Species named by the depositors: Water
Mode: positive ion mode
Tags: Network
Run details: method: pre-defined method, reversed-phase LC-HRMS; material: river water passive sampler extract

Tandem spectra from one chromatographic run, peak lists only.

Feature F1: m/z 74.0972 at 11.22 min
| m/z | rel. int. |
|---|---|
| 74.097 | 100 |
| 56.050 | 73 |
| 57.054 | 3 |

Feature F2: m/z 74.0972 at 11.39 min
| m/z | rel. int. |
|---|---|
| 74.097 | 100 |
| 56.050 | 82 |
| 57.054 | 4 |

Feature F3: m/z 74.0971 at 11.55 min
| m/z | rel. int. |
|---|---|
| 74.097 | 100 |
| 56.050 | 79 |
| 57.054 | 3 |

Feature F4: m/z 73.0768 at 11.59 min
| m/z | rel. int. |
|---|---|
| 56.050 | 100 |
| 73.077 | 39 |

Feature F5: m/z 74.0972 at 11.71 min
| m/z | rel. int. |
|---|---|
| 74.097 | 100 |
| 56.050 | 77 |
| 57.054 | 4 |

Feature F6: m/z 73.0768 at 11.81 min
| m/z | rel. int. |
|---|---|
| 56.050 | 100 |
| 73.077 | 39 |

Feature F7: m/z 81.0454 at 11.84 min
| m/z | rel. int. |
|---|---|
| 54.035 | 100 |
| 81.045 | 33 |
| 53.998 | 21 |
| 79.055 | 4 |

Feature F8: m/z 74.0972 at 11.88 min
| m/z | rel. int. |
|---|---|
| 74.097 | 100 |
| 56.050 | 79 |
| 57.054 | 4 |

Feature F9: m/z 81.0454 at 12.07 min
| m/z | rel. int. |
|---|---|
| 54.035 | 100 |
| 81.045 | 32 |
| 53.998 | 21 |
| 79.055 | 4 |

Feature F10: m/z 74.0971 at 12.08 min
| m/z | rel. int. |
|---|---|
| 74.097 | 100 |
| 56.050 | 77 |
| 57.054 | 4 |

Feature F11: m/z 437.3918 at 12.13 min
| m/z | rel. int. |
|---|---|
| 69.045 | 100 |
| 421.360 | 77 |
| 383.309 | 42 |
| 100.112 | 24 |
| 422.364 | 20 |
| 153.048 | 14 |
| 167.064 | 12 |
| 384.312 | 11 |
| 95.016 | 11 |
| 62.990 | 10 |
| 187.089 | 10 |
| 195.095 | 9 |
| 61.011 | 8 |
| 57.071 | 7 |
| 96.996 | 7 |
| 125.107 | 6 |
| 81.001 | 6 |
| 79.022 | 6 |

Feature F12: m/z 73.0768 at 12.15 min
| m/z | rel. int. |
|---|---|
| 56.050 | 100 |
| 73.077 | 38 |

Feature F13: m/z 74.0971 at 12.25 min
| m/z | rel. int. |
|---|---|
| 74.097 | 100 |
| 56.050 | 80 |
| 57.054 | 5 |

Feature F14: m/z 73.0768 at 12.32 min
| m/z | rel. int. |
|---|---|
| 56.050 | 100 |
| 73.077 | 41 |

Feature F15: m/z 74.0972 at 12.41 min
| m/z | rel. int. |
|---|---|
| 74.097 | 100 |
| 56.050 | 79 |
| 57.054 | 4 |

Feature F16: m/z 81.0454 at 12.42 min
| m/z | rel. int. |
|---|---|
| 54.035 | 100 |
| 81.045 | 35 |
| 53.998 | 23 |
| 79.055 | 5 |

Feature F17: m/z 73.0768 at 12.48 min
| m/z | rel. int. |
|---|---|
| 56.050 | 100 |
| 73.077 | 38 |

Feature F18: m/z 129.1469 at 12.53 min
| m/z | rel. int. |
|---|---|
| 85.102 | 100 |
| 57.071 | 87 |
| 129.147 | 85 |
| 58.066 | 74 |
| 55.055 | 31 |
| 53.003 | 9 |
| 98.097 | 5 |
| 69.071 | 5 |

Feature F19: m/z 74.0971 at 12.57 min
| m/z | rel. int. |
|---|---|
| 74.097 | 100 |
| 56.050 | 84 |
| 57.054 | 5 |

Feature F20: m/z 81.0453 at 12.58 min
| m/z | rel. int. |
|---|---|
| 54.035 | 100 |
| 81.045 | 29 |
| 53.998 | 26 |
| 69.099 | 3 |

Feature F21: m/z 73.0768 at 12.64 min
| m/z | rel. int. |
|---|---|
| 56.050 | 100 |
| 73.077 | 36 |

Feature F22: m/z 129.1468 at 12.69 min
| m/z | rel. int. |
|---|---|
| 85.102 | 100 |
| 57.071 | 70 |
| 58.066 | 51 |
| 129.147 | 39 |
| 55.055 | 28 |
| 53.003 | 10 |
| 74.097 | 6 |
| 83.086 | 5 |
| 58.029 | 5 |
| 69.938 | 4 |
| 65.936 | 4 |

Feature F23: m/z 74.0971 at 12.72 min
| m/z | rel. int. |
|---|---|
| 74.097 | 100 |
| 56.050 | 86 |
| 57.054 | 4 |

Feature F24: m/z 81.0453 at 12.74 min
| m/z | rel. int. |
|---|---|
| 54.035 | 100 |
| 81.045 | 34 |
| 53.998 | 27 |

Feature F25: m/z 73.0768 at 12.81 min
| m/z | rel. int. |
|---|---|
| 56.050 | 100 |
| 73.077 | 40 |

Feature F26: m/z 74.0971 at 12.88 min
| m/z | rel. int. |
|---|---|
| 74.097 | 100 |
| 56.050 | 86 |
| 57.054 | 4 |

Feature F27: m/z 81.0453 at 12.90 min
| m/z | rel. int. |
|---|---|
| 54.035 | 100 |
| 81.045 | 30 |
| 53.998 | 18 |
| 61.892 | 3 |

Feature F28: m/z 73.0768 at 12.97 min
| m/z | rel. int. |
|---|---|
| 56.050 | 100 |
| 73.077 | 41 |

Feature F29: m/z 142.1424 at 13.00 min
| m/z | rel. int. |
|---|---|
| 58.066 | 100 |
| 100.112 | 26 |
| 55.055 | 17 |

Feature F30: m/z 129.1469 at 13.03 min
| m/z | rel. int. |
|---|---|
| 85.102 | 100 |
| 57.071 | 82 |
| 129.147 | 61 |
| 58.066 | 60 |
| 55.055 | 31 |
| 53.003 | 10 |
| 69.071 | 9 |
| 83.086 | 6 |
| 72.061 | 5 |
| 100.112 | 5 |

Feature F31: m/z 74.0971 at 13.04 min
| m/z | rel. int. |
|---|---|
| 74.097 | 100 |
| 56.050 | 82 |
| 57.054 | 4 |

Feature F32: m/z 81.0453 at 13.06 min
| m/z | rel. int. |
|---|---|
| 54.035 | 100 |
| 81.045 | 34 |
| 53.998 | 28 |
| 53.003 | 4 |

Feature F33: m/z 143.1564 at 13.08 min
| m/z | rel. int. |
|---|---|
| 58.066 | 100 |
| 55.055 | 16 |

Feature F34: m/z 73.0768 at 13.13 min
| m/z | rel. int. |
|---|---|
| 56.050 | 100 |
| 73.077 | 37 |

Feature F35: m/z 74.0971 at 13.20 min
| m/z | rel. int. |
|---|---|
| 74.097 | 100 |
| 56.050 | 84 |
| 57.054 | 4 |

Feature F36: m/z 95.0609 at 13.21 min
| m/z | rel. int. |
|---|---|
| 54.035 | 100 |
| 53.998 | 21 |
| 95.061 | 13 |
| 55.055 | 8 |
| 67.055 | 5 |

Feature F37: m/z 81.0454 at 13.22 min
| m/z | rel. int. |
|---|---|
| 54.035 | 100 |
| 81.045 | 36 |
| 53.998 | 20 |
| 53.003 | 4 |

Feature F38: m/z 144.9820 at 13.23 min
| m/z | rel. int. |
|---|---|
| 121.966 | 100 |
| 62.930 | 60 |
| 58.066 | 16 |
| 144.982 | 10 |
| 112.112 | 9 |
| 59.069 | 7 |
| 60.082 | 4 |
| 88.076 | 4 |
| 57.071 | 4 |
| 84.081 | 3 |

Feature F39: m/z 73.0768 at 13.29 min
| m/z | rel. int. |
|---|---|
| 56.050 | 100 |
| 73.077 | 38 |

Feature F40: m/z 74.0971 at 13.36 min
| m/z | rel. int. |
|---|---|
| 74.097 | 100 |
| 56.050 | 80 |
| 57.054 | 3 |

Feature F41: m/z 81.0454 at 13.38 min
| m/z | rel. int. |
|---|---|
| 54.035 | 100 |
| 81.045 | 34 |
| 53.998 | 20 |
| 53.003 | 4 |
| 58.939 | 3 |

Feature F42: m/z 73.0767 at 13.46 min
| m/z | rel. int. |
|---|---|
| 56.050 | 100 |
| 73.077 | 40 |

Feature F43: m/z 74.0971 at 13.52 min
| m/z | rel. int. |
|---|---|
| 74.097 | 100 |
| 56.050 | 49 |
| 57.054 | 2 |
| 57.071 | 2 |

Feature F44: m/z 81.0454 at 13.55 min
| m/z | rel. int. |
|---|---|
| 54.035 | 100 |
| 81.045 | 34 |
| 53.998 | 9 |
| 79.055 | 6 |
| 55.038 | 4 |

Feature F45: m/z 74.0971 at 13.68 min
| m/z | rel. int. |
|---|---|
| 74.097 | 100 |
| 56.050 | 42 |
| 57.071 | 3 |
| 57.054 | 2 |

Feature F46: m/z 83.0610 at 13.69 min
| m/z | rel. int. |
|---|---|
| 83.061 | 100 |
| 56.050 | 14 |
| 80.142 | 3 |
| 64.864 | 3 |
| 53.463 | 3 |
| 70.434 | 3 |
| 53.975 | 2 |
| 50.354 | 2 |

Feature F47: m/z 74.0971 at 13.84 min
| m/z | rel. int. |
|---|---|
| 74.097 | 100 |
| 56.050 | 36 |
| 57.071 | 3 |
| 57.054 | 2 |

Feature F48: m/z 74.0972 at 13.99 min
| m/z | rel. int. |
|---|---|
| 74.097 | 100 |
| 56.050 | 35 |
| 57.071 | 3 |
| 57.054 | 1 |

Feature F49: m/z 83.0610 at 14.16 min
| m/z | rel. int. |
|---|---|
| 83.061 | 100 |
| 56.050 | 10 |
| 55.055 | 6 |
| 71.030 | 1 |

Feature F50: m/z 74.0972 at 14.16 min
| m/z | rel. int. |
|---|---|
| 74.097 | 100 |
| 56.050 | 35 |
| 57.071 | 4 |
| 57.054 | 1 |

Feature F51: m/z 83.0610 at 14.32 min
| m/z | rel. int. |
|---|---|
| 83.061 | 100 |
| 56.050 | 12 |
| 55.055 | 8 |
| 53.003 | 1 |

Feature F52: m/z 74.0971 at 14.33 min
| m/z | rel. int. |
|---|---|
| 74.097 | 100 |
| 56.050 | 33 |
| 57.071 | 3 |

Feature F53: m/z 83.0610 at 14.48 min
| m/z | rel. int. |
|---|---|
| 83.061 | 100 |
| 56.050 | 14 |
| 55.055 | 9 |
| 69.906 | 1 |

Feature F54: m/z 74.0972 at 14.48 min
| m/z | rel. int. |
|---|---|
| 74.097 | 100 |
| 56.050 | 34 |
| 57.071 | 3 |

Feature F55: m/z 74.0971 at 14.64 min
| m/z | rel. int. |
|---|---|
| 74.097 | 100 |
| 56.050 | 36 |
| 57.071 | 4 |
| 57.054 | 1 |

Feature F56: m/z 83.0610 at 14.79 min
| m/z | rel. int. |
|---|---|
| 83.061 | 100 |
| 56.050 | 14 |
| 55.055 | 8 |

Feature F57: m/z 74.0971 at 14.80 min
| m/z | rel. int. |
|---|---|
| 74.097 | 100 |
| 56.050 | 38 |
| 57.071 | 4 |
| 57.054 | 2 |
| 53.003 | 1 |

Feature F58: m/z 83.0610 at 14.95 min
| m/z | rel. int. |
|---|---|
| 83.061 | 100 |
| 56.050 | 13 |
| 55.055 | 6 |
| 63.058 | 1 |
| 52.056 | 1 |

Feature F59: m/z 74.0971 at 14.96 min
| m/z | rel. int. |
|---|---|
| 74.097 | 100 |
| 56.050 | 33 |
| 57.071 | 4 |
| 57.054 | 1 |
| 58.030 | 1 |

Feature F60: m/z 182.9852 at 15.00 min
| m/z | rel. int. |
|---|---|
| 113.964 | 100 |
| 131.974 | 82 |
| 56.943 | 77 |
| 72.938 | 55 |
| 159.969 | 35 |
| 90.948 | 20 |
| 141.959 | 14 |
| 55.055 | 9 |
| 55.935 | 7 |
| 95.086 | 4 |
| 81.071 | 4 |
| 123.080 | 4 |
| 154.990 | 3 |
